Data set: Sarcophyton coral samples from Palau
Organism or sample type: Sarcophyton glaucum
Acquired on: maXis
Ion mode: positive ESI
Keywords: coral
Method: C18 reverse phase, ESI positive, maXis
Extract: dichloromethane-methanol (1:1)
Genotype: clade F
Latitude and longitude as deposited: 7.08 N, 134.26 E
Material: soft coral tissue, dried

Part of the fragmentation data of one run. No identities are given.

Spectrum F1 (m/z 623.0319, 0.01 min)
mz 331.942 intensity 10
mz 393.963 intensity 17
mz 413.970 intensity 12
mz 415.966 intensity 11
mz 455.982 intensity 18
mz 475.989 intensity 19
mz 477.985 intensity 36
mz 540.004 intensity 88
mz 558.014 intensity 29
mz 623.031 intensity 100

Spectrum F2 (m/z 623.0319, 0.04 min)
mz 331.943 intensity 10
mz 393.962 intensity 18
mz 413.969 intensity 12
mz 415.966 intensity 10
mz 455.982 intensity 17
mz 475.988 intensity 19
mz 477.985 intensity 30
mz 540.004 intensity 82
mz 558.015 intensity 29
mz 623.032 intensity 100

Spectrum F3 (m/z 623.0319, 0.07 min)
mz 331.942 intensity 10
mz 393.962 intensity 19
mz 413.969 intensity 11
mz 415.964 intensity 11
mz 455.982 intensity 15
mz 475.989 intensity 19
mz 477.985 intensity 34
mz 540.003 intensity 83
mz 558.016 intensity 25
mz 623.032 intensity 100

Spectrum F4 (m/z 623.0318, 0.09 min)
mz 331.943 intensity 10
mz 393.962 intensity 17
mz 413.971 intensity 10
mz 415.965 intensity 11
mz 455.982 intensity 16
mz 475.990 intensity 18
mz 477.985 intensity 34
mz 540.004 intensity 83
mz 558.015 intensity 28
mz 623.031 intensity 100

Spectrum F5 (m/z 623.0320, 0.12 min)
mz 331.944 intensity 11
mz 393.962 intensity 20
mz 413.969 intensity 13
mz 415.965 intensity 11
mz 455.983 intensity 19
mz 475.989 intensity 19
mz 477.986 intensity 34
mz 540.003 intensity 86
mz 558.015 intensity 29
mz 623.032 intensity 100

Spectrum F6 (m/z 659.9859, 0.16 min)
mz 325.201 intensity 14
mz 339.181 intensity 20
mz 341.197 intensity 100
mz 342.200 intensity 21
mz 343.213 intensity 28
mz 355.176 intensity 30
mz 355.213 intensity 21
mz 356.224 intensity 14
mz 357.195 intensity 34
mz 359.205 intensity 9

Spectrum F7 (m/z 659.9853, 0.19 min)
mz 325.203 intensity 11
mz 327.218 intensity 9
mz 339.185 intensity 19
mz 341.198 intensity 100
mz 342.202 intensity 25
mz 343.215 intensity 31
mz 355.180 intensity 26
mz 355.215 intensity 22
mz 356.218 intensity 12
mz 357.194 intensity 28

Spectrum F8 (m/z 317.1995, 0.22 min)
mz 162.969 intensity 25
mz 172.954 intensity 19
mz 182.940 intensity 62
mz 183.940 intensity 25
mz 190.967 intensity 41
mz 200.952 intensity 67
mz 208.936 intensity 17
mz 218.965 intensity 100
mz 219.966 intensity 25
mz 220.964 intensity 27

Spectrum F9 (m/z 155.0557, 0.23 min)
mz 68.011 intensity 4
mz 95.027 intensity 23
mz 96.031 intensity 2
mz 109.044 intensity 100
mz 110.052 intensity 61
mz 111.058 intensity 7
mz 137.043 intensity 10
mz 155.056 intensity 45

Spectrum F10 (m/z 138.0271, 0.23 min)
mz 77.997 intensity 10
mz 79.005 intensity 6
mz 92.015 intensity 42
mz 93.023 intensity 15
mz 94.031 intensity 53
mz 95.034 intensity 4
mz 96.011 intensity 7
mz 110.029 intensity 13
mz 136.012 intensity 4
mz 138.027 intensity 100

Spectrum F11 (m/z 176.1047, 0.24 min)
mz 75.006 intensity 7
mz 84.993 intensity 49
mz 88.989 intensity 20
mz 114.060 intensity 28
mz 116.076 intensity 11
mz 117.024 intensity 25
mz 128.078 intensity 14
mz 144.075 intensity 20
mz 174.089 intensity 99
mz 176.105 intensity 100

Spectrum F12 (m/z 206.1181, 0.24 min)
mz 82.977 intensity 16
mz 84.992 intensity 8
mz 87.009 intensity 25
mz 88.017 intensity 21
mz 88.989 intensity 9
mz 115.008 intensity 24
mz 119.039 intensity 9
mz 146.090 intensity 11
mz 147.039 intensity 22
mz 206.118 intensity 100

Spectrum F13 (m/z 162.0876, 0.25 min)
mz 60.988 intensity 3
mz 84.994 intensity 5
mz 88.040 intensity 3
mz 101.029 intensity 2
mz 101.945 intensity 4
mz 102.059 intensity 20
mz 103.007 intensity 7
mz 116.077 intensity 4
mz 160.072 intensity 16
mz 162.088 intensity 100

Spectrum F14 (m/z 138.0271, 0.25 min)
mz 64.999 intensity 5
mz 77.997 intensity 13
mz 79.005 intensity 6
mz 92.015 intensity 42
mz 93.022 intensity 17
mz 94.031 intensity 53
mz 95.034 intensity 5
mz 96.011 intensity 6
mz 110.029 intensity 15
mz 138.027 intensity 100

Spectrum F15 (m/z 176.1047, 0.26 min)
mz 71.011 intensity 6
mz 84.993 intensity 37
mz 88.990 intensity 9
mz 100.078 intensity 7
mz 114.060 intensity 11
mz 117.024 intensity 19
mz 128.077 intensity 10
mz 144.073 intensity 9
mz 174.089 intensity 81
mz 176.104 intensity 100

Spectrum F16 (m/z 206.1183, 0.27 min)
mz 82.977 intensity 23
mz 87.009 intensity 28
mz 88.017 intensity 30
mz 88.989 intensity 16
mz 89.024 intensity 8
mz 115.008 intensity 29
mz 119.039 intensity 11
mz 146.090 intensity 10
mz 147.038 intensity 15
mz 206.118 intensity 100

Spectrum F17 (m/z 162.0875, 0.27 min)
mz 84.992 intensity 5
mz 88.041 intensity 5
mz 98.067 intensity 4
mz 102.059 intensity 28
mz 103.006 intensity 7
mz 116.075 intensity 4
mz 120.848 intensity 4
mz 142.058 intensity 5
mz 160.073 intensity 27
mz 162.088 intensity 100

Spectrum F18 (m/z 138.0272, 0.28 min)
mz 65.000 intensity 5
mz 77.997 intensity 14
mz 79.004 intensity 7
mz 92.015 intensity 44
mz 93.023 intensity 17
mz 94.031 intensity 47
mz 96.011 intensity 6
mz 110.028 intensity 13
mz 125.018 intensity 5
mz 138.027 intensity 100

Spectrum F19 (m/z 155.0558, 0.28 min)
mz 68.011 intensity 3
mz 95.027 intensity 20
mz 96.011 intensity 2
mz 109.044 intensity 100
mz 110.052 intensity 63
mz 111.057 intensity 8
mz 137.043 intensity 9
mz 155.056 intensity 49

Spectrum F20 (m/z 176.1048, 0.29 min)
mz 84.993 intensity 31
mz 92.867 intensity 21
mz 114.060 intensity 16
mz 117.024 intensity 34
mz 127.033 intensity 11
mz 133.023 intensity 31
mz 144.075 intensity 22
mz 161.022 intensity 32
mz 174.089 intensity 83
mz 176.104 intensity 100

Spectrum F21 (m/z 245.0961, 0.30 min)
mz 137.043 intensity 26
mz 150.053 intensity 14
mz 155.056 intensity 8
mz 163.061 intensity 10
mz 184.062 intensity 28
mz 186.077 intensity 100
mz 187.081 intensity 10
mz 209.072 intensity 10
mz 230.072 intensity 31
mz 245.096 intensity 36

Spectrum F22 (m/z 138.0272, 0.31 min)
mz 65.000 intensity 6
mz 77.998 intensity 10
mz 79.005 intensity 5
mz 92.015 intensity 44
mz 93.022 intensity 17
mz 94.031 intensity 48
mz 95.035 intensity 5
mz 96.011 intensity 10
mz 110.029 intensity 12
mz 138.027 intensity 100

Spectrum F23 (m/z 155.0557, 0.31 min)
mz 68.011 intensity 3
mz 95.026 intensity 17
mz 109.044 intensity 100
mz 110.052 intensity 66
mz 111.056 intensity 10
mz 137.043 intensity 8
mz 138.043 intensity 2
mz 155.056 intensity 46

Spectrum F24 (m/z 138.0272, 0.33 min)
mz 65.000 intensity 6
mz 77.997 intensity 13
mz 79.005 intensity 9
mz 92.015 intensity 46
mz 93.022 intensity 20
mz 94.031 intensity 72
mz 96.011 intensity 4
mz 110.029 intensity 17
mz 125.016 intensity 4
mz 138.027 intensity 100

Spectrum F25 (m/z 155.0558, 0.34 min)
mz 68.011 intensity 4
mz 74.897 intensity 1
mz 95.026 intensity 18
mz 96.032 intensity 1
mz 109.044 intensity 100
mz 110.052 intensity 60
mz 111.059 intensity 7
mz 137.043 intensity 10
mz 138.046 intensity 1
mz 155.056 intensity 44

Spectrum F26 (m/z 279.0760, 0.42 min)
mz 92.015 intensity 26
mz 108.013 intensity 57
mz 122.041 intensity 8
mz 124.057 intensity 100
mz 125.060 intensity 5
mz 155.986 intensity 45
mz 186.011 intensity 33
mz 204.023 intensity 52
mz 213.094 intensity 21
mz 279.077 intensity 14

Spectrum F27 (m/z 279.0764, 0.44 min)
mz 92.015 intensity 28
mz 108.013 intensity 61
mz 122.041 intensity 9
mz 124.057 intensity 100
mz 125.060 intensity 6
mz 155.986 intensity 41
mz 186.011 intensity 34
mz 204.023 intensity 46
mz 213.094 intensity 20
mz 279.076 intensity 11

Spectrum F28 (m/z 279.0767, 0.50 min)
mz 84.924 intensity 17
mz 92.015 intensity 24
mz 95.026 intensity 10
mz 108.013 intensity 56
mz 124.057 intensity 100
mz 155.986 intensity 49
mz 186.011 intensity 15
mz 204.022 intensity 40
mz 213.096 intensity 23
mz 279.077 intensity 12

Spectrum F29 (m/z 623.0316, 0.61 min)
mz 331.944 intensity 11
mz 393.963 intensity 20
mz 413.969 intensity 11
mz 415.964 intensity 11
mz 455.982 intensity 16
mz 475.988 intensity 18
mz 477.984 intensity 33
mz 540.003 intensity 81
mz 558.015 intensity 28
mz 623.032 intensity 100

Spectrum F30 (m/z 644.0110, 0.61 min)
mz 325.202 intensity 100
mz 326.206 intensity 37
mz 327.216 intensity 67
mz 328.224 intensity 14
mz 339.184 intensity 26
mz 340.188 intensity 13
mz 341.198 intensity 67
mz 342.201 intensity 8
mz 343.208 intensity 9
mz 644.012 intensity 45

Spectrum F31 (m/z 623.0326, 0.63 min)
mz 393.963 intensity 20
mz 413.970 intensity 11
mz 415.966 intensity 12
mz 455.983 intensity 16
mz 475.989 intensity 20
mz 477.985 intensity 35
mz 540.004 intensity 85
mz 541.007 intensity 11
mz 558.015 intensity 29
mz 623.032 intensity 100

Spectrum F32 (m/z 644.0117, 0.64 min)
mz 325.202 intensity 100
mz 326.207 intensity 36
mz 327.217 intensity 49
mz 328.216 intensity 13
mz 339.182 intensity 15
mz 341.196 intensity 41
mz 342.201 intensity 11
mz 343.215 intensity 12
mz 602.032 intensity 12
mz 644.007 intensity 38

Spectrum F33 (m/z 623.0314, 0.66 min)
mz 393.962 intensity 18
mz 413.969 intensity 13
mz 415.965 intensity 13
mz 455.982 intensity 18
mz 475.989 intensity 22
mz 477.985 intensity 33
mz 540.003 intensity 87
mz 541.007 intensity 10
mz 558.016 intensity 29
mz 623.032 intensity 100

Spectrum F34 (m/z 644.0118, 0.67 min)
mz 325.202 intensity 100
mz 326.207 intensity 33
mz 327.218 intensity 66
mz 328.224 intensity 14
mz 339.179 intensity 14
mz 340.188 intensity 12
mz 341.199 intensity 51
mz 342.204 intensity 11
mz 343.218 intensity 9
mz 644.013 intensity 38

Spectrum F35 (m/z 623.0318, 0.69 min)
mz 331.942 intensity 10
mz 393.962 intensity 17
mz 413.970 intensity 12
mz 415.966 intensity 12
mz 455.982 intensity 17
mz 475.988 intensity 19
mz 477.985 intensity 29
mz 540.003 intensity 87
mz 558.015 intensity 26
mz 623.032 intensity 100

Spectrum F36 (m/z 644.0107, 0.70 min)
mz 325.202 intensity 100
mz 326.205 intensity 16
mz 327.216 intensity 51
mz 328.220 intensity 14
mz 339.183 intensity 28
mz 341.198 intensity 47
mz 343.171 intensity 5
mz 343.212 intensity 8
mz 602.025 intensity 8
mz 644.010 intensity 22

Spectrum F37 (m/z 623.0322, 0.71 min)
mz 393.962 intensity 18
mz 413.970 intensity 11
mz 415.965 intensity 10
mz 455.982 intensity 16
mz 475.990 intensity 16
mz 477.986 intensity 30
mz 540.004 intensity 79
mz 541.006 intensity 10
mz 558.014 intensity 24
mz 623.032 intensity 100

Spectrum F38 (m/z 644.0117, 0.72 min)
mz 325.202 intensity 100
mz 326.206 intensity 26
mz 327.219 intensity 39
mz 328.221 intensity 14
mz 339.179 intensity 13
mz 340.184 intensity 10
mz 341.196 intensity 46
mz 342.202 intensity 16
mz 343.208 intensity 11
mz 644.012 intensity 25

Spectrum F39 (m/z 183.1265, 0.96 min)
mz 72.043 intensity 100
mz 73.047 intensity 14
mz 84.921 intensity 7
mz 97.935 intensity 20
mz 98.939 intensity 3
mz 113.933 intensity 15
mz 118.912 intensity 4
mz 126.938 intensity 4
mz 136.924 intensity 5
mz 141.933 intensity 4

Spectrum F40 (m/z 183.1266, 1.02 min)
mz 72.043 intensity 100
mz 73.046 intensity 18
mz 84.925 intensity 10
mz 97.936 intensity 32
mz 113.934 intensity 12
mz 118.913 intensity 13
mz 120.919 intensity 6
mz 122.920 intensity 11
mz 131.950 intensity 5
mz 176.958 intensity 14

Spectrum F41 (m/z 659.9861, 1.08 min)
mz 325.200 intensity 29
mz 339.184 intensity 42
mz 340.183 intensity 17
mz 341.197 intensity 100
mz 342.202 intensity 19
mz 343.215 intensity 40
mz 355.180 intensity 49
mz 355.214 intensity 45
mz 357.195 intensity 46
mz 359.212 intensity 39

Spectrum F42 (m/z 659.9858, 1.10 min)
mz 325.201 intensity 16
mz 327.217 intensity 18
mz 339.180 intensity 24
mz 341.195 intensity 100
mz 342.200 intensity 25
mz 343.179 intensity 14
mz 343.215 intensity 28
mz 355.217 intensity 40
mz 357.194 intensity 41
mz 359.210 intensity 28

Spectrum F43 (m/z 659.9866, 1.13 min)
mz 325.201 intensity 22
mz 339.183 intensity 19
mz 341.197 intensity 100
mz 342.199 intensity 16
mz 343.212 intensity 34
mz 345.227 intensity 12
mz 355.178 intensity 23
mz 355.216 intensity 40
mz 357.194 intensity 40
mz 359.206 intensity 27

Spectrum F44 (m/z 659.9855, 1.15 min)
mz 325.199 intensity 15
mz 326.204 intensity 10
mz 339.180 intensity 20
mz 341.198 intensity 100
mz 342.203 intensity 15
mz 343.214 intensity 28
mz 355.178 intensity 32
mz 355.213 intensity 38
mz 357.194 intensity 34
mz 359.206 intensity 14

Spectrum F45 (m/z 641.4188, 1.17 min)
mz 323.187 intensity 12
mz 324.190 intensity 4
mz 325.202 intensity 100
mz 326.206 intensity 26
mz 327.217 intensity 55
mz 328.217 intensity 6
mz 339.182 intensity 24
mz 341.199 intensity 40
mz 603.018 intensity 4
mz 622.028 intensity 5

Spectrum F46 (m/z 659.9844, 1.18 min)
mz 325.202 intensity 15
mz 327.213 intensity 14
mz 339.180 intensity 19
mz 341.198 intensity 100
mz 342.201 intensity 31
mz 343.212 intensity 22
mz 355.177 intensity 29
mz 355.213 intensity 36
mz 357.197 intensity 28
mz 359.207 intensity 15

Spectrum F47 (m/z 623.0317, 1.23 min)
mz 331.942 intensity 11
mz 393.962 intensity 20
mz 413.968 intensity 13
mz 415.966 intensity 13
mz 455.982 intensity 18
mz 475.989 intensity 20
mz 477.985 intensity 28
mz 540.003 intensity 86
mz 558.014 intensity 29
mz 623.032 intensity 100

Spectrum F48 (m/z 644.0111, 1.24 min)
mz 324.186 intensity 6
mz 325.200 intensity 100
mz 326.206 intensity 31
mz 327.217 intensity 60
mz 328.224 intensity 13
mz 339.179 intensity 27
mz 341.198 intensity 44
mz 343.210 intensity 6
mz 602.031 intensity 8
mz 644.011 intensity 26

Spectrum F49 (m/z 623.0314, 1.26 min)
mz 393.962 intensity 19
mz 413.970 intensity 12
mz 415.966 intensity 13
mz 455.983 intensity 17
mz 475.989 intensity 20
mz 477.984 intensity 32
mz 540.004 intensity 87
mz 541.006 intensity 10
mz 558.016 intensity 26
mz 623.031 intensity 100

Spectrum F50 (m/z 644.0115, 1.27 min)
mz 325.200 intensity 100
mz 326.208 intensity 22
mz 327.216 intensity 51
mz 328.224 intensity 10
mz 339.177 intensity 19
mz 340.192 intensity 6
mz 341.199 intensity 35
mz 342.199 intensity 11
mz 602.026 intensity 15
mz 644.008 intensity 26

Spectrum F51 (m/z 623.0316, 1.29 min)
mz 331.944 intensity 11
mz 393.963 intensity 20
mz 413.970 intensity 14
mz 415.966 intensity 12
mz 455.982 intensity 18
mz 475.989 intensity 21
mz 477.984 intensity 33
mz 540.003 intensity 91
mz 558.015 intensity 29
mz 623.032 intensity 100

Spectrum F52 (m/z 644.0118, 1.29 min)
mz 325.202 intensity 100
mz 326.204 intensity 26
mz 327.218 intensity 44
mz 328.219 intensity 20
mz 339.181 intensity 22
mz 340.186 intensity 11
mz 341.197 intensity 43
mz 342.202 intensity 14
mz 602.025 intensity 10
mz 644.010 intensity 16

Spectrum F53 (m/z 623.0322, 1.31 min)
mz 331.942 intensity 12
mz 393.963 intensity 20
mz 413.969 intensity 13
mz 415.964 intensity 13
mz 455.982 intensity 19
mz 475.990 intensity 21
mz 477.985 intensity 35
mz 540.004 intensity 90
mz 558.015 intensity 32
mz 623.031 intensity 100

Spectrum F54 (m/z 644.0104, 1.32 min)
mz 325.202 intensity 100
mz 326.205 intensity 31
mz 327.217 intensity 37
mz 328.220 intensity 14
mz 339.180 intensity 24
mz 340.189 intensity 8
mz 341.198 intensity 43
mz 342.203 intensity 13
mz 343.211 intensity 10
mz 644.006 intensity 19

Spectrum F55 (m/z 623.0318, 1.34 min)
mz 331.942 intensity 11
mz 393.962 intensity 18
mz 413.970 intensity 12
mz 415.966 intensity 13
mz 455.983 intensity 15
mz 475.989 intensity 22
mz 477.985 intensity 37
mz 540.003 intensity 87
mz 558.015 intensity 29
mz 623.032 intensity 100

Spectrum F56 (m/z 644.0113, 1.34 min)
mz 325.202 intensity 100
mz 326.205 intensity 35
mz 327.218 intensity 53
mz 328.219 intensity 16
mz 339.183 intensity 35
mz 340.184 intensity 9
mz 341.197 intensity 43
mz 342.203 intensity 12
mz 343.217 intensity 10
mz 644.007 intensity 20

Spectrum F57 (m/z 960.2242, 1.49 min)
mz 325.202 intensity 14
mz 339.178 intensity 35
mz 340.192 intensity 9
mz 341.197 intensity 60
mz 342.200 intensity 14
mz 343.206 intensity 7
mz 358.196 intensity 7
mz 644.017 intensity 100
mz 645.018 intensity 12
mz 646.009 intensity 5

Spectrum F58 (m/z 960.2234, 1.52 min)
mz 325.205 intensity 14
mz 339.183 intensity 71
mz 340.186 intensity 22
mz 341.197 intensity 75
mz 342.200 intensity 11
mz 343.216 intensity 6
mz 357.200 intensity 25
mz 622.018 intensity 4
mz 644.011 intensity 100
mz 645.010 intensity 14

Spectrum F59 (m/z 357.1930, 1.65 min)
mz 105.036 intensity 10
mz 109.069 intensity 10
mz 119.055 intensity 19
mz 187.090 intensity 9
mz 188.895 intensity 11
mz 253.182 intensity 11
mz 339.179 intensity 9
mz 355.180 intensity 22
mz 355.215 intensity 88
mz 357.191 intensity 100

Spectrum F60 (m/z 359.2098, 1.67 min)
mz 90.946 intensity 3
mz 105.037 intensity 6
mz 119.054 intensity 3
mz 121.072 intensity 3
mz 147.057 intensity 4
mz 187.128 intensity 3
mz 299.143 intensity 3
mz 341.170 intensity 3
mz 357.196 intensity 12
mz 359.209 intensity 100

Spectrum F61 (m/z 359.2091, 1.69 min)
mz 95.052 intensity 3
mz 119.055 intensity 4
mz 171.090 intensity 6
mz 186.896 intensity 3
mz 191.122 intensity 3
mz 226.150 intensity 4
mz 227.910 intensity 3
mz 315.177 intensity 4
mz 357.194 intensity 18
mz 359.209 intensity 100

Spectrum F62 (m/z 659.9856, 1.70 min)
mz 325.200 intensity 17
mz 327.215 intensity 13
mz 341.200 intensity 62
mz 342.207 intensity 22
mz 343.213 intensity 20
mz 355.184 intensity 15
mz 355.214 intensity 29
mz 357.193 intensity 18
mz 358.197 intensity 12
mz 359.210 intensity 100

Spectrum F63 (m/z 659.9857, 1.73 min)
mz 325.199 intensity 24
mz 327.222 intensity 15
mz 339.184 intensity 20
mz 341.198 intensity 100
mz 342.201 intensity 32
mz 343.213 intensity 35
mz 355.174 intensity 41
mz 355.212 intensity 44
mz 357.192 intensity 55
mz 359.214 intensity 31

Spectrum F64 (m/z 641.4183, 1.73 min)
mz 323.184 intensity 16
mz 325.202 intensity 100
mz 326.204 intensity 19
mz 327.216 intensity 34
mz 328.209 intensity 5
mz 337.170 intensity 4
mz 339.181 intensity 19
mz 341.196 intensity 32
mz 342.200 intensity 7
mz 602.021 intensity 10

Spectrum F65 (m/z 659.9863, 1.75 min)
mz 325.204 intensity 31
mz 341.197 intensity 100
mz 342.202 intensity 30
mz 343.214 intensity 38
mz 345.229 intensity 15
mz 355.180 intensity 35
mz 355.214 intensity 37
mz 356.185 intensity 18
mz 357.192 intensity 39
mz 359.212 intensity 34

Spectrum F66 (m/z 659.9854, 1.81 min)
mz 325.201 intensity 68
mz 327.223 intensity 43
mz 339.182 intensity 32
mz 341.199 intensity 100
mz 342.202 intensity 49
mz 343.213 intensity 22
mz 355.177 intensity 25
mz 355.215 intensity 30
mz 357.194 intensity 52
mz 359.210 intensity 38

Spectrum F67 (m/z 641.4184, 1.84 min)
mz 323.183 intensity 11
mz 325.201 intensity 100
mz 326.205 intensity 17
mz 327.217 intensity 35
mz 328.218 intensity 6
mz 337.172 intensity 6
mz 339.181 intensity 26
mz 341.197 intensity 28
mz 342.204 intensity 8
mz 602.022 intensity 9

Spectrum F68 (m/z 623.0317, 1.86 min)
mz 393.962 intensity 17
mz 413.970 intensity 13
mz 415.965 intensity 13
mz 455.982 intensity 16
mz 475.988 intensity 17
mz 477.984 intensity 32
mz 540.004 intensity 86
mz 541.006 intensity 9
mz 558.016 intensity 31
mz 623.032 intensity 100

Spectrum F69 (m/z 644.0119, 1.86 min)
mz 325.202 intensity 100
mz 326.209 intensity 20
mz 327.217 intensity 58
mz 328.223 intensity 9
mz 339.182 intensity 17
mz 340.188 intensity 9
mz 341.198 intensity 52
mz 342.202 intensity 12
mz 602.029 intensity 10
mz 644.010 intensity 25

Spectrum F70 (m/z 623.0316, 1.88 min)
mz 393.963 intensity 17
mz 413.969 intensity 12
mz 415.965 intensity 13
mz 455.984 intensity 19
mz 475.989 intensity 21
mz 477.984 intensity 32
mz 540.003 intensity 88
mz 541.006 intensity 11
mz 558.015 intensity 28
mz 623.032 intensity 100

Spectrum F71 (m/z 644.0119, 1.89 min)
mz 325.201 intensity 100
mz 326.206 intensity 21
mz 327.218 intensity 55
mz 328.223 intensity 8
mz 339.182 intensity 28
mz 341.197 intensity 60
mz 342.202 intensity 22
mz 343.213 intensity 16
mz 602.026 intensity 7
mz 644.012 intensity 29

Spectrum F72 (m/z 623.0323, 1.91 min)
mz 331.942 intensity 12
mz 393.962 intensity 21
mz 413.969 intensity 12
mz 415.966 intensity 12
mz 455.983 intensity 18
mz 475.988 intensity 18
mz 477.985 intensity 33
mz 540.003 intensity 87
mz 558.015 intensity 28
mz 623.032 intensity 100

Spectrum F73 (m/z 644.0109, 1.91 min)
mz 325.203 intensity 100
mz 326.203 intensity 24
mz 327.218 intensity 47
mz 328.220 intensity 14
mz 339.178 intensity 21
mz 341.197 intensity 41
mz 342.198 intensity 12
mz 343.215 intensity 7
mz 602.022 intensity 12
mz 644.010 intensity 29

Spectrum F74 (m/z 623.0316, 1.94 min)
mz 331.943 intensity 12
mz 393.962 intensity 21
mz 413.970 intensity 13
mz 415.967 intensity 13
mz 455.982 intensity 17
mz 475.989 intensity 22
mz 477.985 intensity 35
mz 540.003 intensity 100
mz 558.015 intensity 28
mz 623.032 intensity 100

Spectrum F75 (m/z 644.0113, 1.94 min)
mz 323.185 intensity 6
mz 325.202 intensity 100
mz 326.206 intensity 22
mz 327.219 intensity 55
mz 339.184 intensity 34
mz 341.198 intensity 29
mz 342.201 intensity 10
mz 343.210 intensity 13
mz 602.021 intensity 5
mz 644.010 intensity 24

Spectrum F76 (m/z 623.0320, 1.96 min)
mz 393.963 intensity 16
mz 413.971 intensity 10
mz 415.965 intensity 12
mz 455.982 intensity 12
mz 475.988 intensity 17
mz 477.985 intensity 31
mz 540.004 intensity 81
mz 541.008 intensity 9
mz 558.015 intensity 25
mz 623.031 intensity 100

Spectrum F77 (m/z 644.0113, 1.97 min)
mz 325.201 intensity 100
mz 326.203 intensity 27
mz 327.217 intensity 49
mz 328.220 intensity 18
mz 339.182 intensity 31
mz 340.189 intensity 7
mz 341.198 intensity 29
mz 342.202 intensity 15
mz 343.212 intensity 7
mz 644.012 intensity 22

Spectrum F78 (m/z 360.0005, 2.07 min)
mz 84.923 intensity 26
mz 119.056 intensity 29
mz 147.089 intensity 37
mz 157.078 intensity 30
mz 169.078 intensity 35
mz 173.112 intensity 59
mz 206.909 intensity 49
mz 225.145 intensity 26
mz 357.191 intensity 100
mz 358.192 intensity 53

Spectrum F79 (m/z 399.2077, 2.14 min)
mz 115.929 intensity 30
mz 130.974 intensity 7
mz 133.941 intensity 16
mz 243.113 intensity 7
mz 247.919 intensity 11
mz 339.179 intensity 35
mz 341.199 intensity 8
mz 393.955 intensity 11
mz 397.188 intensity 8
mz 399.204 intensity 100

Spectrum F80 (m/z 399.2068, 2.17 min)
mz 115.927 intensity 10
mz 133.942 intensity 7
mz 252.917 intensity 5
mz 254.907 intensity 4
mz 331.937 intensity 5
mz 337.176 intensity 4
mz 339.183 intensity 19
mz 340.184 intensity 9
mz 341.196 intensity 5
mz 399.206 intensity 100

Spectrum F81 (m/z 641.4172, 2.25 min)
mz 323.182 intensity 16
mz 325.202 intensity 100
mz 326.209 intensity 19
mz 327.219 intensity 49
mz 328.222 intensity 7
mz 339.183 intensity 27
mz 340.181 intensity 7
mz 341.199 intensity 45
mz 342.206 intensity 6
mz 343.216 intensity 10

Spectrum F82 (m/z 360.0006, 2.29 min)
mz 119.055 intensity 43
mz 143.059 intensity 40
mz 157.077 intensity 54
mz 159.091 intensity 67
mz 161.070 intensity 46
mz 175.088 intensity 49
mz 197.111 intensity 50
mz 250.921 intensity 36
mz 357.197 intensity 100
mz 358.200 intensity 43

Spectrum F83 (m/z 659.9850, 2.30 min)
mz 325.202 intensity 65
mz 327.220 intensity 26
mz 339.185 intensity 21
mz 341.199 intensity 100
mz 343.210 intensity 29
mz 355.179 intensity 26
mz 355.215 intensity 41
mz 357.192 intensity 40
mz 359.208 intensity 52
mz 360.211 intensity 22

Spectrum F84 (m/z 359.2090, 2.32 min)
mz 121.073 intensity 2
mz 131.059 intensity 2
mz 133.072 intensity 3
mz 145.078 intensity 2
mz 159.092 intensity 3
mz 165.043 intensity 2
mz 173.105 intensity 2
mz 296.178 intensity 2
mz 357.197 intensity 11
mz 359.210 intensity 100

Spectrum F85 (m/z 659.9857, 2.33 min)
mz 325.204 intensity 27
mz 339.180 intensity 13
mz 341.198 intensity 45
mz 342.197 intensity 11
mz 343.214 intensity 12
mz 355.181 intensity 9
mz 355.210 intensity 19
mz 357.190 intensity 20
mz 359.209 intensity 100
mz 360.214 intensity 21

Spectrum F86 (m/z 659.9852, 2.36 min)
mz 325.203 intensity 23
mz 327.220 intensity 8
mz 341.197 intensity 50
mz 343.180 intensity 8
mz 343.215 intensity 20
mz 355.179 intensity 9
mz 355.213 intensity 19
mz 357.192 intensity 22
mz 359.210 intensity 100
mz 360.212 intensity 24

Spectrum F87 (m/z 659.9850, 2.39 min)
mz 325.203 intensity 45
mz 339.179 intensity 23
mz 341.198 intensity 100
mz 342.204 intensity 24
mz 343.174 intensity 23
mz 343.211 intensity 20
mz 355.182 intensity 30
mz 355.213 intensity 49
mz 357.193 intensity 47
mz 359.208 intensity 59

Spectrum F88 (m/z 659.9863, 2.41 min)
mz 325.201 intensity 30
mz 339.182 intensity 18
mz 341.198 intensity 100
mz 342.199 intensity 25
mz 343.211 intensity 43
mz 355.175 intensity 20
mz 355.212 intensity 27
mz 356.182 intensity 18
mz 357.193 intensity 58
mz 359.209 intensity 23

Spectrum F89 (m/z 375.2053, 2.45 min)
mz 130.970 intensity 6
mz 133.073 intensity 7
mz 147.089 intensity 7
mz 188.895 intensity 6
mz 190.069 intensity 7
mz 329.160 intensity 100
mz 330.163 intensity 9
mz 343.177 intensity 16
mz 373.187 intensity 26
mz 375.204 intensity 41

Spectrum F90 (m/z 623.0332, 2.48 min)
mz 331.942 intensity 10
mz 393.964 intensity 15
mz 413.970 intensity 10
mz 415.965 intensity 12
mz 455.982 intensity 16
mz 475.988 intensity 17
mz 477.985 intensity 31
mz 540.004 intensity 84
mz 558.015 intensity 29
mz 623.032 intensity 100

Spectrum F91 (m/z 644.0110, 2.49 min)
mz 325.203 intensity 100
mz 326.207 intensity 31
mz 327.217 intensity 49
mz 328.221 intensity 13
mz 339.182 intensity 22
mz 341.198 intensity 43
mz 342.202 intensity 16
mz 343.212 intensity 14
mz 602.026 intensity 7
mz 644.015 intensity 28

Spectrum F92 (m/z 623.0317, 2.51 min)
mz 331.942 intensity 12
mz 393.962 intensity 23
mz 413.969 intensity 13
mz 415.966 intensity 13
mz 455.982 intensity 19
mz 475.990 intensity 22
mz 477.986 intensity 33
mz 540.004 intensity 92
mz 558.014 intensity 30
mz 623.032 intensity 100

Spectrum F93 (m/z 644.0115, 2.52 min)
mz 325.203 intensity 100
mz 326.204 intensity 36
mz 327.217 intensity 36
mz 328.219 intensity 14
mz 339.184 intensity 25
mz 341.195 intensity 30
mz 342.204 intensity 9
mz 343.209 intensity 13
mz 602.021 intensity 13
mz 644.010 intensity 30

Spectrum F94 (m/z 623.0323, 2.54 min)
mz 331.942 intensity 11
mz 393.962 intensity 20
mz 413.970 intensity 12
mz 415.966 intensity 10
mz 455.983 intensity 17
mz 475.990 intensity 21
mz 477.984 intensity 29
mz 540.004 intensity 87
mz 558.014 intensity 27
mz 623.031 intensity 100

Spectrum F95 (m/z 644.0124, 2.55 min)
mz 325.201 intensity 100
mz 326.206 intensity 19
mz 327.216 intensity 36
mz 328.219 intensity 12
mz 339.181 intensity 17
mz 340.183 intensity 10
mz 341.200 intensity 27
mz 342.203 intensity 12
mz 602.019 intensity 10
mz 644.007 intensity 27

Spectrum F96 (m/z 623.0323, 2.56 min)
mz 393.963 intensity 19
mz 413.969 intensity 12
mz 415.967 intensity 12
mz 455.982 intensity 19
mz 475.989 intensity 20
mz 477.985 intensity 37
mz 540.003 intensity 88
mz 541.006 intensity 11
mz 558.016 intensity 29
mz 623.032 intensity 100

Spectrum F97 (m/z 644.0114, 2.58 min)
mz 325.201 intensity 100
mz 326.204 intensity 32
mz 327.217 intensity 74
mz 328.221 intensity 21
mz 339.180 intensity 23
mz 340.180 intensity 9
mz 341.200 intensity 43
mz 342.200 intensity 19
mz 343.212 intensity 18
mz 644.010 intensity 27

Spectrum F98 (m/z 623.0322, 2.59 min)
mz 331.943 intensity 10
mz 393.962 intensity 21
mz 413.969 intensity 11
mz 415.965 intensity 13
mz 455.981 intensity 17
mz 475.990 intensity 19
mz 477.985 intensity 34
mz 540.004 intensity 93
mz 558.014 intensity 31
mz 623.031 intensity 100

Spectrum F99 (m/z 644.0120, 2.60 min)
mz 325.202 intensity 100
mz 326.207 intensity 26
mz 327.217 intensity 44
mz 328.223 intensity 8
mz 339.181 intensity 18
mz 340.184 intensity 7
mz 341.198 intensity 42
mz 343.212 intensity 16
mz 602.031 intensity 5
mz 644.021 intensity 10

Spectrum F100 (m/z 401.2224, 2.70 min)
mz 115.932 intensity 7
mz 121.072 intensity 5
mz 138.961 intensity 5
mz 339.177 intensity 9
mz 341.198 intensity 41
mz 355.145 intensity 4
mz 373.156 intensity 4
mz 395.956 intensity 5
mz 399.209 intensity 29
mz 401.221 intensity 100
